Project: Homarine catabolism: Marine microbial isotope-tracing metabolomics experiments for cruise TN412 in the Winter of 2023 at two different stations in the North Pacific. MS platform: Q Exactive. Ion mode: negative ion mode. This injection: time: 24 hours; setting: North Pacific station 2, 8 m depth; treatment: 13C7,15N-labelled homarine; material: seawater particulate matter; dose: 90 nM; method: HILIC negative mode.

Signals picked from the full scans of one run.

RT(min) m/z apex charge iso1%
15.67 149.054 3.6e4 - -
15.67 173.008 3.3e4 - -
15.69 213.074 1.2e5 - -
15.70 212.018 3.7e4 - -
15.70 194.905 3.4e4 - -
15.75 93.018 3.3e4 - -
15.77 194.930 9.6e4 - -
15.82 61.037 3.9e4 - -
15.82 128.034 3.5e4 - -
15.85 166.054 1.6e5 - -
15.85 252.921 6.4e4 - -
15.85 146.024 3.7e4 - -
15.86 148.112 3.6e4 - -
15.88 175.024 1.6e5 - -
15.90 205.073 4.3e4 - -
15.91 134.960 4.1e4 - -
15.91 95.060 3.7e4 - -
15.93 142.962 3.4e4 - -
15.93 97.003 3.4e4 - -
15.94 61.001 3.1e5 - -
15.94 173.977 3.5e4 - -
15.99 117.019 4.7e4 - -
16.01 237.124 4.7e4 - -
16.02 188.954 3.5e4 - -
16.04 107.037 3.8e4 - -
16.06 98.966 1.0e5 - -
16.06 92.959 3.6e4 - -
16.06 174.974 3.4e4 - -
16.09 176.082 4.2e4 - -
16.09 94.040 3.7e4 - -
16.10 61.017 2.8e5 - -
16.10 129.030 3.8e4 - -
16.12 149.054 3.4e4 - -
16.14 179.057 4.1e4 - -
16.14 146.024 3.6e4 - -
16.15 213.073 1.2e5 - -
16.15 141.001 7.5e4 - -
16.15 151.050 4.7e4 - -
16.15 191.057 4.7e4 - -
16.15 188.057 4.5e4 - -
16.18 76.987 1.8e5 - -
16.18 117.019 4.9e4 - -
16.18 115.014 3.8e4 - -
16.20 78.918 5.1e4 - -
16.20 158.035 3.8e4 - -
16.20 199.062 3.5e4 - -
16.21 234.872 7.9e4 - -
16.23 239.871 5.5e4 - -
16.23 242.873 4.9e4 - -
16.23 88.003 4.0e4 - -
16.24 240.871 1.1e5 - -
16.24 184.062 7.6e4 - -
16.24 156.894 4.2e4 - -
16.24 94.963 4.0e4 - -
16.24 225.089 3.9e4 - -
16.26 237.871 8.7e4 - -
16.26 162.893 5.0e4 - -
16.26 236.870 4.8e4 - -
16.26 151.039 3.9e4 - -
16.28 238.870 9.5e4 - -
16.28 207.953 3.7e4 - -
16.28 148.062 3.4e4 - -
16.31 140.965 1.5e5 - -
16.31 98.966 1.1e5 - -
16.32 177.077 1.4e5 - -
16.32 71.013 3.4e4 - -
16.34 146.054 5.6e4 - -
16.34 143.035 4.1e4 - -
16.34 121.059 3.7e4 - -
16.34 199.062 3.6e4 - -
16.36 99.925 4.2e4 - -
16.36 157.011 3.5e4 - -
16.37 196.062 4.9e4 - -
16.37 200.057 4.8e4 - -
16.37 154.061 4.0e4 - -
16.37 115.050 3.5e4 - -
16.37 147.055 3.5e4 - -
16.39 80.916 6.1e4 - -
16.40 117.019 5.2e4 - -
16.42 100.003 5.3e4 - -
16.42 72.992 4.1e4 - -
16.42 159.030 3.8e4 - -
16.42 176.082 3.4e4 - -
16.43 89.013 1.2e5 - -
16.43 156.056 5.3e4 - -
16.43 96.019 3.8e4 - -
16.45 144.056 1.4e5 - -
16.45 211.912 6.1e4 - -
16.45 164.082 5.5e4 - -
16.45 151.050 5.2e4 - -
16.45 179.057 4.0e4 - -
16.46 99.019 1.1e5 - -
16.46 126.030 3.4e4 - -
16.48 214.080 1.4e5 - -
16.48 61.037 4.3e4 - -
16.48 94.992 4.2e4 - -
16.51 212.236 4.7e4 - -
16.51 148.112 3.6e4 - -
16.53 61.001 2.4e5 - -
16.53 155.035 4.1e4 - -
16.54 90.009 3.1e5 - -
16.54 213.073 1.3e5 - -
16.54 117.020 7.4e4 - -
16.54 97.003 5.6e4 - -
16.54 117.045 5.2e4 - -
16.54 94.040 4.0e4 - -
16.54 258.944 3.9e4 - -
16.54 200.057 3.7e4 - -
16.54 172.051 3.5e4 - -
16.57 73.028 1.5e5 - -
16.57 61.027 7.2e4 - -
16.57 150.958 3.8e4 - -
16.59 165.040 3.7e4 - -
16.65 61.017 2.7e5 - -
16.68 61.115 1.7e5 - -
16.68 159.030 5.3e4 - -
16.68 132.019 5.3e4 - -
16.68 95.060 4.4e4 - -
16.68 119.035 4.1e4 - -
16.70 113.034 1.0e5 - -
16.70 72.008 5.4e4 - -
16.70 101.034 4.3e4 - -
16.70 176.082 3.5e4 - -
16.71 139.050 7.4e4 - -
16.71 201.078 7.3e4 - -
16.71 61.027 6.0e4 - -
16.71 173.977 3.6e4 - -
16.74 61.001 2.9e5 - -
16.74 112.039 4.2e4 - -
16.74 143.035 3.8e4 - -
16.76 76.987 1.4e5 - -
16.76 119.024 1.3e5 - -
16.76 147.030 6.0e4 - -
16.76 174.078 5.9e4 - -
16.76 204.088 4.7e4 - -
16.76 196.062 4.4e4 - -
16.76 61.004 4.3e4 - -
16.76 162.030 4.2e4 - -
16.77 188.954 4.9e4 - -
16.77 78.918 4.7e4 - -
16.77 162.078 4.6e4 - -
16.77 200.057 4.5e4 - -
16.77 117.045 4.0e4 - -
16.77 128.034 3.8e4 - -
16.79 98.966 9.3e4 - -
16.79 72.992 5.3e4 - -
16.79 71.013 4.1e4 - -
16.79 165.041 3.9e4 - -
16.81 84.008 8.1e4 - -
16.81 76.003 8.0e4 - -
16.81 146.054 3.6e4 - -
16.82 207.953 4.2e4 - -
16.84 73.016 5.5e4 - -
16.84 199.073 4.3e4 - -
16.84 123.030 3.9e4 - -
16.85 85.040 4.0e4 - -
16.85 230.967 3.3e4 - -
16.87 107.043 2.9e5 - -
16.87 110.035 2.6e5 - -
16.87 186.078 1.8e5 - -
16.87 67.029 1.3e5 - -
16.87 160.051 1.2e5 - -
16.87 96.056 1.2e5 - -
16.87 146.035 1.2e5 - -
16.87 100.984 1.1e5 - -
16.87 161.046 1.1e5 - -
16.87 173.083 1.0e5 - -
16.87 108.056 9.1e4 - -
16.87 85.028 8.2e4 - -
16.87 94.003 7.8e4 - -
16.87 161.082 7.4e4 - -
16.87 104.024 7.1e4 - -
16.87 138.030 6.9e4 - -
16.87 135.067 6.5e4 - -
16.87 79.029 6.3e4 - -
16.87 158.046 5.6e4 - -
16.87 115.014 5.1e4 - -
16.87 102.055 4.0e4 - -
16.87 129.030 3.6e4 - -
16.88 157.051 3.3e5 - -
16.88 133.051 3.2e5 - -
16.88 107.024 3.1e5 - -
16.88 65.997 2.9e5 - -
16.88 171.067 2.9e5 - -
16.88 93.008 2.8e5 - -
16.88 150.066 2.7e5 - -
16.88 108.019 2.5e5 - -
16.88 124.051 2.4e5 - -
16.88 147.067 2.2e5 - -
16.88 111.055 2.1e5 - -
16.88 189.078 2.0e5 - -
16.88 125.035 2.0e5 - -
16.88 116.024 2.0e5 - -
16.88 149.046 1.6e5 - -
16.88 111.019 1.5e5 - -
16.88 187.062 1.2e5 - -
16.88 84.019 1.2e5 - -
16.88 202.073 1.1e5 - -
16.88 198.078 1.1e5 - -
16.88 150.030 1.0e5 - -
